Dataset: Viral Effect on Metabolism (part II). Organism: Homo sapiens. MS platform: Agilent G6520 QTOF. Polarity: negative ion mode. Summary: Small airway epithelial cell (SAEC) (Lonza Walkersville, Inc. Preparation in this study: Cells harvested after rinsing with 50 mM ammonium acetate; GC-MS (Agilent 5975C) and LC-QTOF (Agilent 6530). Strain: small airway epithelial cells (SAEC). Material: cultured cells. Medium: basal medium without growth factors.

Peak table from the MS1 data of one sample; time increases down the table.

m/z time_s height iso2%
321.182 202 1.6e3 -
244.986 202 1.6e3 -
135.971 202 1.3e3 -
427.127 202 1.2e3 -
432.264 202 1.2e3 -
413.127 203 3.6e3 -
130.993 203 3.1e3 -
339.326 203 2.5e3 -
224.088 203 1.4e3 -
397.334 203 1.2e3 -
607.382 203 1.2e3 -
361.006 204 1.7e3 -
95.014 204 1.6e3 -
308.159 204 1.3e3 -
170.080 205 2.2e3 -
194.987 205 1.6e3 -
248.056 205 1.5e3 -
359.116 205 1.3e3 -
398.118 206 3.6e3 -
237.098 206 1.4e3 -
282.033 206 1.2e3 -
125.017 206 1.2e3 -
212.087 207 3.4e3 -
547.168 207 3.2e3 -
356.173 207 3.2e3 -
400.115 207 2.9e3 -
337.309 207 2.6e3 -
275.105 207 1.9e3 -
401.119 207 1.6e3 -
165.021 207 1.5e3 -
275.168 208 2.6e3 -
370.278 208 1.6e3 -
221.027 208 1.5e3 -
334.142 208 1.3e3 -
351.096 208 1.3e3 -
432.209 209 2.9e3 -
355.285 209 2.0e3 -
223.099 209 1.8e3 -
400.197 209 1.4e3 -
365.258 210 1.5e3 -
333.280 210 1.3e3 -
214.050 211 1.6e3 -
323.167 211 1.5e3 -
165.023 211 1.3e3 -
356.265 212 2.1e3 -
899.588 212 1.6e3 -
330.079 212 1.3e3 -
85.030 214 3.1e3 -
901.585 214 2.2e3 -
318.124 214 1.7e3 -
283.143 214 1.2e3 -
309.279 215 3.5e3 -
310.283 215 1.7e3 -
312.162 216 2.0e3 -
1026.625 216 1.8e3 47
90.028 216 1.3e3 -
181.064 217 2.9e3 -
354.247 217 1.8e3 -
869.554 218 2.8e3 -
169.067 218 1.9e3 -
907.531 218 1.7e3 -
174.047 218 1.2e3 -
843.537 219 3.8e3 -
162.049 219 1.4e3 -
447.273 219 1.3e3 -
998.593 219 1.2e3 -
307.263 220 3.6e3 -
299.257 220 1.7e3 -
125.019 220 1.7e3 -
321.213 220 1.6e3 -
170.078 220 1.4e3 -
87.009 220 1.3e3 -
195.060 220 1.3e3 -
508.299 221 1.6e3 -
870.553 221 1.5e3 -
131.034 222 3.5e3 -
305.248 222 3.3e3 -
477.323 222 2.8e3 -
881.515 222 2.7e3 -
844.542 222 2.0e3 -
171.102 222 1.5e3 -
1000.608 222 1.4e3 -
495.333 223 3.2e3 -
410.184 223 1.2e3 -
184.059 224 2.9e3 -
329.233 224 2.1e3 -
303.232 224 1.9e3 -
199.078 224 1.2e3 -
107.035 225 2.6e3 -
856.502 225 1.4e3 -
221.021 225 1.2e3 -
361.009 226 1.2e3 -
817.522 227 2.2e3 -
974.594 227 2.0e3 -
773.523 227 1.4e3 -
327.160 227 1.1e3 -
149.045 228 2.7e3 -
365.264 228 1.5e3 -
855.500 229 3.2e3 -
283.030 230 3.8e3 -
273.107 230 1.7e3 -
903.556 230 1.7e3 -
972.578 230 1.5e3 -
435.294 231 3.4e3 -
791.508 231 1.4e3 -
537.318 231 1.3e3 -
267.232 232 1.8e3 -
361.007 232 1.3e3 -
946.560 232 1.3e3 -
132.093 232 1.2e3 -
170.081 232 1.2e3 -
230.990 232 1.2e3 -
145.043 232 1.2e3 -
398.120 233 3.7e3 -
829.485 233 2.3e3 -
449.293 234 3.2e3 -
467.302 234 3.1e3 -
271.229 234 2.3e3 -
901.544 234 1.4e3 -
803.470 234 1.2e3 -
781.481 235 2.6e3 -
174.031 235 1.7e3 -
174.057 235 1.3e3 -
401.117 236 1.3e3 -
236.095 236 1.2e3 -
324.149 236 1.2e3 -
533.286 237 3.3e3 -
373.173 237 1.7e3 -
433.291 237 1.2e3 -
212.068 238 2.6e3 -
700.526 238 1.7e3 -
316.906 238 1.4e3 -
125.015 238 1.3e3 -
380.976 238 1.2e3 -
318.904 239 1.8e3 -
251.201 239 1.6e3 -
180.995 240 1.4e3 -
297.031 241 1.2e3 -
447.136 242 2.2e3 -
279.227 242 2.0e3 -
341.109 242 1.9e3 -
531.272 242 1.7e3 -
280.986 242 1.6e3 -
257.138 242 1.3e3 -
395.214 242 1.2e3 -
332.128 242 1.2e3 -
325.182 243 3.3e3 -
337.240 243 3.2e3 -
984.991 243 2.7e3 -
239.122 243 2.1e3 -
339.200 243 2.0e3 -
285.265 243 1.9e3 -
867.001 243 1.6e3 -
294.119 243 1.4e3 -
214.052 243 1.4e3 -
195.047 243 1.2e3 -
287.098 243 1.2e3 -
483.273 244 2.6e3 -
183.008 244 1.4e3 -
271.026 244 1.3e3 -
149.040 245 1.2e3 -
202.053 246 3.2e3 -
372.111 246 1.9e3 -
132.997 246 1.8e3 -
212.064 247 3.1e3 -
307.006 247 1.2e3 -
334.090 247 1.2e3 -
286.098 248 2.8e3 -
174.043 248 2.2e3 -
276.048 248 1.9e3 -
287.099 248 1.5e3 -
312.019 248 1.3e3 -
221.021 249 1.6e3 -
277.054 249 1.3e3 -
230.994 249 1.3e3 -
225.186 250 3.7e3 -
420.134 250 2.1e3 -
275.053 250 1.6e3 -
280.988 250 1.2e3 -
394.191 251 2.9e3 -
327.156 251 1.8e3 -
311.217 251 1.4e3 -
397.161 252 1.8e3 -
327.161 252 1.5e3 -
180.997 252 1.5e3 -
356.148 252 1.3e3 -
294.120 252 1.3e3 -
257.140 252 1.2e3 -
290.037 253 3.1e3 -
213.186 253 2.6e3 -
262.072 253 2.4e3 -
263.049 253 1.9e3 -
157.072 253 1.2e3 -
307.010 253 1.2e3 -
272.108 254 2.8e3 -
275.105 254 2.5e3 -
373.169 254 2.5e3 -
70.067 254 2.3e3 -
237.090 254 1.9e3 -
358.152 254 1.7e3 -
